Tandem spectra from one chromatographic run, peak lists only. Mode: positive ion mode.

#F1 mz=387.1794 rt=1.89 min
peak|m/z|RA
1|77.0287|53
2|79.0459|40
3|91.0431|11
4|103.0418|21
5|105.0583|100
6|106.0604|14

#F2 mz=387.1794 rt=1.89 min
peak|m/z|RA
1|51.0177|9
2|77.0300|59
3|79.0458|38
4|80.0474|4
5|91.0441|4
6|103.0419|27
7|105.0583|100
8|106.0617|12
9|107.0628|5

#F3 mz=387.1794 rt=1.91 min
peak|m/z|RA
1|77.0304|45
2|79.0457|46
3|80.0476|5
4|91.0436|4
5|93.0578|3
6|103.0427|26
7|104.0511|4
8|105.0584|100
9|106.0616|11

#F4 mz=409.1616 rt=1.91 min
peak|m/z|RA
1|77.0266|97
2|93.0548|37
3|107.0332|100
4|119.0304|38
5|128.0440|16
6|146.0251|19
7|164.0570|21
8|173.1007|5
9|226.0431|91
10|235.0883|16
11|290.0375|39

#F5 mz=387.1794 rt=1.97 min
peak|m/z|RA
1|77.0301|38
2|78.0322|5
3|79.0457|32
4|91.0446|4
5|103.0418|17
6|105.0589|100
7|106.0611|7

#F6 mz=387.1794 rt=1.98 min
peak|m/z|RA
1|77.0303|35
2|79.0457|37
3|80.0491|4
4|88.0114|5
5|91.0433|5
6|103.0426|31
7|105.0591|100
8|106.0621|5

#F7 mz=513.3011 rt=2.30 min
peak|m/z|RA
1|56.9610|19
2|81.0306|29
3|85.0266|42
4|91.0531|27
5|119.0571|100
6|120.0607|20
7|133.0801|30
8|138.0843|22
9|156.0693|43
10|170.0950|29
11|178.0690|26
12|209.0836|20
13|313.1499|32
14|430.2181|46

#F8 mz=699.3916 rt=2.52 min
peak|m/z|RA
1|57.0312|10
2|71.0505|94
3|83.0479|33
4|85.0272|44
5|86.0347|26
6|129.0538|35
7|169.0428|23
8|174.1054|14
9|187.0551|100
10|237.1452|25
11|273.0919|17
12|315.1027|75
13|316.1087|20
14|450.2758|11

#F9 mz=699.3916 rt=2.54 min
peak|m/z|RA
1|55.0346|38
2|57.0103|83
3|71.0192|66
4|84.9923|100
5|86.9926|26
6|94.9586|39
7|102.0078|41
8|110.9921|34
9|168.9810|92
10|169.9778|59
11|186.9825|89
12|314.9767|29
13|409.1094|39
14|491.1281|56

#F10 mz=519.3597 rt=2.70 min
peak|m/z|RA
1|91.0163|4
2|106.0207|4
3|117.0107|8
4|118.0158|33
5|131.0196|7
6|132.0264|87
7|134.0392|11
8|144.0206|21
9|145.0277|25
10|146.0354|5
11|158.0300|22
12|159.0375|25
13|174.0562|100
14|175.0606|13

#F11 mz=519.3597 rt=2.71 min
peak|m/z|RA
1|106.0214|6
2|117.0065|8
3|118.0162|33
4|130.0096|8
5|131.0162|7
6|132.0254|70
7|134.0397|10
8|144.0217|17
9|145.0282|18
10|146.0345|8
11|158.0302|23
12|159.0352|21
13|174.0565|100
14|175.0576|7

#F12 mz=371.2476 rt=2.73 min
peak|m/z|RA
1|157.0887|13
2|158.0929|5
3|182.0928|8
4|184.1115|15
5|325.1689|11
6|339.1845|100
7|340.1872|29

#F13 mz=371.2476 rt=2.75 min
peak|m/z|RA
1|143.0708|4
2|156.0764|3
3|157.0857|20
4|158.0940|9
5|182.0933|11
6|184.1102|21
7|185.1104|4
8|198.1209|3
9|309.1277|3
10|325.1636|11
11|339.1845|100
12|340.1892|27
13|341.1916|4

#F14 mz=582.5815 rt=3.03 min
peak|m/z|RA
1|55.0624|10
2|57.0804|100
3|58.0840|13
4|67.0667|9
5|69.0839|8
6|70.0781|36
7|71.0986|35
8|72.1023|6
9|73.0405|12
10|81.0851|6
11|88.0912|51
12|95.0983|7
13|102.1119|11
14|106.1063|7

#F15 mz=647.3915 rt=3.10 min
peak|m/z|RA
1|55.0534|100
2|91.0591|25
3|105.0686|55
4|106.0704|68
5|119.0510|19
6|177.1336|29
7|188.1059|20
8|247.1165|14
9|251.1526|13
10|287.1447|31
11|382.2344|3

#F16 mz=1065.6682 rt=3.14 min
peak|m/z|RA
1|237.1442|75
2|239.1581|59
3|321.1641|61
4|383.2010|52
5|385.2143|52
6|407.2714|85
7|409.2868|57
8|535.3193|100
9|537.3343|61
10|553.3276|60
11|555.3438|81
12|681.3782|54
13|683.3895|37
14|705.4459|46

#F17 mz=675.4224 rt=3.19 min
peak|m/z|RA
1|55.0537|54
2|69.0312|100
3|83.0507|32
4|93.0671|83
5|101.0563|17
6|105.0651|43
7|108.0845|44
8|174.1223|49
9|196.0143|26
10|289.1790|4
11|350.1645|25
12|352.2964|9

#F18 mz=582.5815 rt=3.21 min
peak|m/z|RA
1|55.0773|20
2|58.0903|21
3|67.0845|8
4|69.0995|8
5|70.0940|81
6|71.0992|5
7|73.0595|5
8|84.1206|6
9|88.1127|100
10|95.1259|6
11|96.1324|4
12|99.1064|4
13|102.1340|11
14|133.1570|6

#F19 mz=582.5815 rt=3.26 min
peak|m/z|RA
1|55.0765|37
2|56.0795|7
3|57.0602|8
4|67.0813|15
5|69.0992|17
6|70.0943|100
7|71.0954|17
8|73.0571|12
9|81.1042|9
10|88.1129|90
11|93.1103|6
12|95.1235|12
13|102.1330|35
14|106.1292|5

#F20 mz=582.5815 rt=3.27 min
peak|m/z|RA
1|55.0769|26
2|58.0577|4
3|60.0669|5
4|67.0799|10
5|69.0995|13
6|70.0938|100
7|73.0589|11
8|74.0911|6
9|75.0782|4
10|83.1192|4
11|88.1125|63
12|95.1236|11
13|102.1320|12

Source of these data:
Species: Antarctic bacteria
Instrument: Agilent QTOF
Treatment: lipopolysaccharide (LPS)
Data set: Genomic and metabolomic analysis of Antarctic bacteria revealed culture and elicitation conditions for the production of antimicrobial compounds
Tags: Metabolome, Antarctic, Bacteria
